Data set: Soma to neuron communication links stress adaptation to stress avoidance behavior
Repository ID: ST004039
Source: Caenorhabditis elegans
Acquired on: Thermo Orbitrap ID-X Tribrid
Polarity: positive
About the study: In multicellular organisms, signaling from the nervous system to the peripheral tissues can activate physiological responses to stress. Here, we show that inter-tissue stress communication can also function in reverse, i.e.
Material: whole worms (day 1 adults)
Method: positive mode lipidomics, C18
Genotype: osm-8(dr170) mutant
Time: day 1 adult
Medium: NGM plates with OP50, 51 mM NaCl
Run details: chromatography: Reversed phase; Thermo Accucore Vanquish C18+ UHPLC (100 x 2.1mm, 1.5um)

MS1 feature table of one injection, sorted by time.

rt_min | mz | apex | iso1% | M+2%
18.24 | 388.306 | 9.4e4 | - | -
18.27 | 647.422 | 6.8e5 | 50 | -
18.27 | 859.725 | 6.4e5 | 41 | 20
18.27 | 714.624 | 6.4e5 | 52 | -
18.27 | 753.744 | 5.7e5 | - | -
18.27 | 719.579 | 3.6e5 | - | -
18.27 | 710.676 | 3.4e5 | 67 | -
18.27 | 647.505 | 3.0e5 | - | -
18.27 | 416.300 | 2.4e5 | - | -
18.27 | 390.285 | 2.3e5 | - | -
18.27 | 488.322 | 2.1e5 | - | -
18.27 | 376.269 | 2.0e5 | - | -
18.27 | 352.196 | 1.8e5 | - | -
18.27 | 464.322 | 1.8e5 | - | -
18.27 | 362.254 | 1.7e5 | - | -
18.27 | 386.290 | 1.4e5 | - | -
18.27 | 486.342 | 1.4e5 | - | -
18.27 | 408.295 | 1.3e5 | - | -
18.27 | 532.384 | 1.2e5 | - | -
18.27 | 442.389 | 1.2e5 | - | -
18.27 | 404.300 | 1.1e5 | - | -
18.27 | 472.290 | 1.1e5 | - | -
18.27 | 740.640 | 1.0e5 | - | -
18.27 | 478.337 | 1.0e5 | - | -
18.27 | 578.353 | 1.0e5 | - | -
18.27 | 442.353 | 9.8e4 | - | -
18.30 | 697.681 | 9.3e5 | 52 | -
18.30 | 742.692 | 2.8e5 | - | -
18.30 | 604.602 | 2.6e5 | - | -
18.30 | 679.587 | 2.0e5 | 36 | -
18.30 | 534.363 | 1.5e5 | - | -
18.30 | 358.295 | 1.3e5 | - | -
18.30 | 342.227 | 1.2e5 | - | -
18.30 | 524.343 | 1.1e5 | - | -
18.30 | 442.265 | 1.1e5 | - | -
18.30 | 518.368 | 1.0e5 | - | -
18.30 | 414.285 | 1.0e5 | - | -
18.30 | 451.265 | 1.0e5 | - | -
18.30 | 488.285 | 9.5e4 | - | -
18.30 | 400.342 | 9.4e4 | - | -
18.32 | 725.665 | 4.8e5 | 52 | -
18.32 | 770.723 | 4.6e5 | 66 | -
18.32 | 768.707 | 2.9e5 | - | -
18.32 | 747.647 | 1.3e5 | - | -
18.32 | 812.770 | 1.3e5 | - | -
18.35 | 654.603 | 3.8e5 | 42 | -
18.35 | 697.598 | 2.9e5 | - | -
18.35 | 864.689 | 2.3e5 | 72 | -
18.35 | 742.656 | 2.2e5 | 47 | -
18.37 | 720.613 | 4.5e5 | - | -
18.37 | 829.715 | 2.5e5 | 66 | -
18.37 | 607.566 | 2.3e5 | - | -
18.37 | 748.646 | 2.0e5 | - | -
18.45 | 985.795 | 1.2e5 | 55 | -
18.47 | 682.598 | 1.4e5 | - | -
18.50 | 666.603 | 2.0e5 | 37 | -
18.52 | 624.593 | 3.3e5 | - | -
18.55 | 413.266 | 6.3e5 | - | -
18.55 | 720.613 | 4.3e5 | 48 | -
18.55 | 891.752 | 1.1e5 | 61 | -
18.57 | 648.629 | 5.0e5 | 44 | -
18.57 | 636.629 | 4.1e5 | - | -
18.57 | 699.553 | 4.0e5 | - | -
18.57 | 812.655 | 1.4e5 | - | -
18.60 | 756.671 | 6.8e5 | - | -
18.60 | 784.702 | 5.6e5 | - | -
18.62 | 698.665 | 5.4e5 | - | -
18.62 | 856.723 | 4.6e5 | 56 | -
18.62 | 999.810 | 1.8e5 | 74 | -
18.68 | 654.639 | 2.3e5 | - | -
18.68 | 956.768 | 1.2e5 | - | -
18.68 | 973.794 | 9.7e4 | - | -
18.68 | 843.731 | 9.3e4 | 56 | -
18.73 | 648.629 | 7.5e5 | 52 | -
18.73 | 688.621 | 5.6e5 | 50 | -
18.73 | 658.611 | 3.3e5 | - | -
18.78 | 816.648 | 2.6e5 | 52 | -
18.78 | 720.647 | 2.1e5 | - | -
18.80 | 734.629 | 8.7e5 | 49 | -
18.80 | 762.660 | 3.9e5 | 46 | -
18.83 | 736.646 | 5.8e5 | 48 | -
18.83 | 1030.783 | 4.0e5 | 60 | 25
18.83 | 1004.767 | 2.3e5 | 61 | -
18.83 | 713.569 | 2.1e5 | - | -
18.83 | 682.598 | 2.0e5 | - | -
18.83 | 656.582 | 1.7e5 | 30 | -
18.83 | 746.629 | 1.5e5 | - | -
18.85 | 720.614 | 1.6e5 | - | -
18.88 | 598.577 | 5.4e5 | - | -
18.88 | 581.550 | 4.3e5 | - | -
18.88 | 668.655 | 3.2e5 | 39 | -
18.88 | 698.644 | 2.3e5 | - | -
18.90 | 626.608 | 5.2e5 | - | -
18.93 | 772.645 | 2.1e5 | 59 | -
18.93 | 638.608 | 1.8e5 | - | -
18.96 | 887.695 | 1.2e5 | - | -
19.01 | 962.723 | 4.1e5 | - | -
19.01 | 830.663 | 9.5e4 | 52 | -
19.03 | 712.681 | 4.9e5 | 53 | -
19.06 | 780.629 | 8.1e5 | 62 | -
